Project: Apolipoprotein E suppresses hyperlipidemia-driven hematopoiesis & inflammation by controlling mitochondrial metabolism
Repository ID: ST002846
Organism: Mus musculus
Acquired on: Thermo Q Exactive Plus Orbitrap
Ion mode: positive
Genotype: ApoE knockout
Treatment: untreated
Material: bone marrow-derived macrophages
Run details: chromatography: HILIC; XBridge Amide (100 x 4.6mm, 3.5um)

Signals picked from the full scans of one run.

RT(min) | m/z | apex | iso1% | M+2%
3.26 | 392.2283 | 3.4e5 | - | -
3.26 | 273.1469 | 3.2e5 | - | -
3.26 | 359.1642 | 3.2e5 | - | -
3.26 | 278.2327 | 3.2e5 | - | -
3.26 | 216.1383 | 3.1e5 | - | -
3.26 | 304.2482 | 3.0e5 | - | -
3.26 | 229.1799 | 2.7e5 | - | -
3.26 | 364.2329 | 2.5e5 | - | -
3.26 | 339.2146 | 2.5e5 | - | -
3.26 | 202.1439 | 2.4e5 | - | -
3.26 | 335.2792 | 2.2e5 | - | -
3.26 | 308.2432 | 2.1e5 | - | -
3.26 | 237.1486 | 1.9e5 | - | -
3.29 | 279.2167 | 1.0e6 | - | -
3.29 | 230.1388 | 1.0e6 | - | -
3.29 | 218.1540 | 9.4e5 | - | -
3.29 | 252.2171 | 9.3e5 | - | -
3.29 | 277.2374 | 8.8e5 | - | -
3.29 | 340.2691 | 7.4e5 | - | -
3.29 | 268.1392 | 6.8e5 | - | -
3.29 | 328.1753 | 6.5e5 | - | -
3.29 | 274.2015 | 6.0e5 | - | -
3.29 | 235.1905 | 5.9e5 | - | -
3.29 | 540.4266 | 5.7e5 | - | -
3.29 | 243.1592 | 5.5e5 | - | -
3.29 | 101.0597 | 5.4e5 | - | -
3.29 | 312.1652 | 5.2e5 | - | -
3.29 | 257.1748 | 4.1e5 | - | -
3.29 | 320.2429 | 4.1e5 | - | -
3.29 | 279.0931 | 4.0e5 | - | -
3.29 | 301.1990 | 4.0e5 | - | -
3.29 | 213.1122 | 3.9e5 | - | -
3.29 | 293.1383 | 3.9e5 | - | -
3.29 | 309.2045 | 3.5e5 | - | -
3.29 | 279.1804 | 3.4e5 | - | -
3.29 | 181.1223 | 3.1e5 | - | -
3.29 | 250.1780 | 3.0e5 | - | -
3.29 | 659.4795 | 3.0e5 | - | -
3.29 | 276.1806 | 2.9e5 | - | -
3.29 | 262.1651 | 2.6e5 | - | -
